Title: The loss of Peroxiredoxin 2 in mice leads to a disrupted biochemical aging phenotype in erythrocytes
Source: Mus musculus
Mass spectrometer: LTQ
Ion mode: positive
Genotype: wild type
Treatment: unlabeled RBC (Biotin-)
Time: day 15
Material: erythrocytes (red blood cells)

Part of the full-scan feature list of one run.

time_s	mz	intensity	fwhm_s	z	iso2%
102	118.1	1.6e4	51	-	-
102	144.2	1.4e4	32	-	-
102	191.1	5.5e4	2	-	-
102	134.2	2.6e4	7	-	-
102	192.1	1.8e4	12	-	-
103	461.2	9.7e3	2	1	13
104	240.1	2.9e4	2	-	-
104	121.1	5.8e4	20	-	-
104	367.2	1.2e4	2	-	-
105	491.1	1.0e4	2	-	-
106	410.3	1.3e4	12	-	-
106	375.6	9.8e3	4	-	-
107	224.0	1.6e4	20	-	-
107	191.1	6.6e4	2	-	-
107	232.1	3.3e4	2	-	-
109	434.2	1.2e4	2	1	-
110	185.1	5.9e4	3	-	-
110	214.1	1.8e4	4	-	-
110	329.3	1.4e4	3	-	-
110	213.1	1.6e4	19	-	-
110	383.4	1.1e4	7	-	-
110	232.2	7.7e4	2	-	-
110	302.2	3.9e4	2	-	-
110	233.3	2.2e4	5	-	-
111	280.1	2.0e4	3	-	-
111	308.1	1.8e4	3	-	-
111	369.2	1.3e4	3	-	-
111	360.2	1.2e4	3	-	-
111	401.4	1.1e4	2	-	-
111	387.8	9.8e3	2	-	-
111	234.0	5.2e4	13	-	-
111	566.9	4.6e4	3	-	-
111	539.1	1.8e4	4	1	-
111	243.2	1.5e4	3	-	-
111	368.1	1.4e4	2	-	-
111	319.0	1.3e4	2	-	-
111	111.1	1.2e4	2	-	-
111	358.9	1.2e4	1	-	-
111	276.2	9.7e3	2	-	-
112	171.1	4.7e4	30	-	-
112	367.2	1.5e4	2	-	-
112	287.1	1.4e4	2	-	-
112	272.1	9.8e3	9	-	-
113	475.2	1.5e4	2	-	-
113	200.1	2.2e4	42	-	-
114	419.2	1.6e4	3	1	-
114	380.2	1.1e4	4	-	-
115	225.1	2.4e4	4	-	-
115	469.1	1.1e4	2	1	15
115	119.1	1.9e4	22	-	-
117	121.1	6.0e4	20	-	-
117	160.1	1.7e4	20	-	-
117	436.1	7.7e4	3	1	10
119	217.1	5.6e4	10	-	-
119	245.1	2.5e4	2	-	-
119	240.1	2.4e4	2	-	-
119	209.1	3.2e4	3	-	-
119	126.2	2.4e4	3	-	-
119	246.1	1.3e4	3	-	-
119	394.4	6.1e4	5	-	-
120	184.1	2.4e4	20	-	-
120	178.1	2.3e4	21	-	-
121	115.1	2.8e4	4	-	-
121	316.2	2.8e4	2	1	-
122	276.2	1.5e4	2	-	-
122	411.3	3.8e4	8	-	-
122	409.2	2.1e4	2	-	-
122	473.1	1.0e4	2	-	-
122	242.1	3.1e4	2	-	-
122	243.1	1.0e4	5	-	-
123	445.2	2.4e4	2	1	11
124	107.1	2.5e4	18	-	-
124	313.0	1.5e4	22	-	-
125	205.1	8.0e4	2	-	-
125	225.1	2.2e4	2	-	-
125	190.1	1.9e4	22	-	-
125	204.1	2.1e4	21	-	-
125	473.2	1.1e4	2	1	-
126	201.0	3.1e4	5	-	-
126	206.1	2.3e4	17	-	-
126	202.0	2.3e4	21	-	-
126	203.1	1.9e4	22	-	-
126	255.1	2.4e4	2	-	-
126	394.4	5.7e4	7	-	-
126	229.0	4.1e4	2	-	-
126	228.2	2.2e4	2	-	-
126	230.0	1.8e4	2	-	-
126	235.1	1.3e4	20	-	-
127	410.9	2.5e4	10	-	-
127	392.1	1.1e4	3	-	-
128	279.9	6.1e4	3	1	-
128	259.2	1.0e4	5	-	-
129	284.2	1.2e4	2	-	-
130	146.1	5.1e4	2	-	-
131	411.8	2.4e4	9	1	-
131	329.9	1.7e4	23	-	-
131	259.9	1.0e4	5	-	-
132	300.1	2.6e4	3	1	-
132	269.2	1.4e4	4	-	-
133	194.1	3.8e4	2	-	-
133	312.2	1.1e4	3	-	-
133	308.3	1.0e4	3	-	-
133	603.9	5.7e4	2	1	4
133	232.1	3.1e4	3	-	-
133	343.8	1.8e4	2	-	-
133	318.1	1.4e4	2	-	-
133	401.4	1.3e4	4	-	-
133	339.5	1.3e4	3	-	-
133	336.9	1.2e4	1	-	-
133	340.7	1.1e4	3	-	-
133	316.1	1.1e4	2	-	-
133	314.1	1.0e4	2	-	-
134	322.5	1.2e4	3	-	-
134	309.1	1.1e4	2	-	-
135	205.1	6.6e4	2	-	-
135	117.1	2.3e4	2	-	-
135	183.1	1.8e4	23	-	-
136	256.1	5.1e4	3	1	-
136	261.2	1.7e4	3	-	-
136	410.3	1.4e4	4	-	-
136	303.8	9.7e3	3	-	-
136	316.2	6.9e4	2	1	-
136	275.2	5.8e4	2	1	-
136	253.1	2.2e4	2	-	-
136	284.1	3.5e4	2	-	-
136	289.1	2.1e4	2	1	29
136	233.2	1.7e4	24	-	-
136	409.5	1.0e4	4	-	-
137	147.1	4.5e4	66	-	-
137	164.0	4.4e4	22	-	-
137	176.1	1.9e4	22	-	-
137	239.1	1.7e4	29	-	-
137	336.3	1.0e4	2	-	-
138	411.8	3.3e4	9	1	-
138	244.1	2.4e4	2	-	-
138	148.2	3.1e4	17	-	-
138	411.1	3.0e4	3	-	-
138	245.1	2.5e4	5	-	-
138	523.9	1.4e4	2	-	-
139	329.2	1.5e4	5	-	-
139	283.2	1.2e4	18	-	-
139	328.3	9.8e3	2	-	-
139	121.1	4.8e4	21	-	-
139	300.1	1.6e4	3	-	-
139	301.1	1.2e4	4	-	-
140	445.1	3.5e4	2	-	-
140	246.1	1.9e4	3	-	-
141	224.1	2.5e4	19	-	-
141	394.5	6.9e4	6	-	-
142	411.3	3.5e4	5	-	-
142	445.1	3.4e4	3	-	-
142	409.4	1.1e4	3	-	-
143	165.0	2.7e4	22	-	-
143	259.9	1.6e4	15	-	-
143	328.2	1.0e4	3	-	-
145	172.2	3.2e4	10	-	-
145	177.0	2.2e4	23	-	-
145	137.2	1.9e4	19	-	-
145	161.0	1.7e4	67	-	-
146	411.7	3.0e4	5	-	-
146	385.5	1.2e4	3	1	-
146	417.3	2.5e4	28	-	-
147	445.1	3.6e4	2	1	-
147	473.1	1.2e4	3	1	17
147	468.1	5.0e4	2	1	21
147	278.4	2.0e4	5	-	-
147	329.9	1.6e4	20	-	-
149	416.3	1.5e4	3	-	-
149	261.2	2.3e4	2	-	-
149	145.1	2.0e4	23	-	-
149	507.7	1.1e4	2	1	-
149	305.2	1.0e4	2	-	-
149	300.1	5.6e4	2	1	-
150	319.2	5.0e4	2	1	-
150	206.1	4.9e4	2	-	-
150	297.1	2.0e4	2	-	-
150	410.1	1.8e4	17	-	-
150	329.2	1.4e4	5	-	-
150	412.8	1.1e4	3	1	-
152	363.2	1.2e4	3	-	-
152	474.1	1.2e4	2	1	-
153	218.1	1.7e4	23	-	-
153	403.3	9.6e3	3	-	-
154	179.1	4.1e4	2	-	-
154	227.2	3.8e4	2	-	-
154	219.1	3.4e4	2	-	-
154	284.1	3.0e4	2	-	-
154	228.1	2.5e4	3	-	-
154	220.1	1.8e4	4	-	-
154	258.1	1.7e4	2	-	-
154	235.1	1.1e4	23	-	-
154	274.2	1.0e4	3	-	-
154	289.2	1.0e4	3	-	-
155	214.0	2.4e4	3	-	-
155	162.1	2.0e4	23	-	-
155	189.1	1.7e4	23	-	-
155	257.1	1.3e4	3	-	-
155	329.7	1.7e4	3	-	-
155	288.0	1.3e4	5	-	-
156	357.4	2.8e4	2	-	-
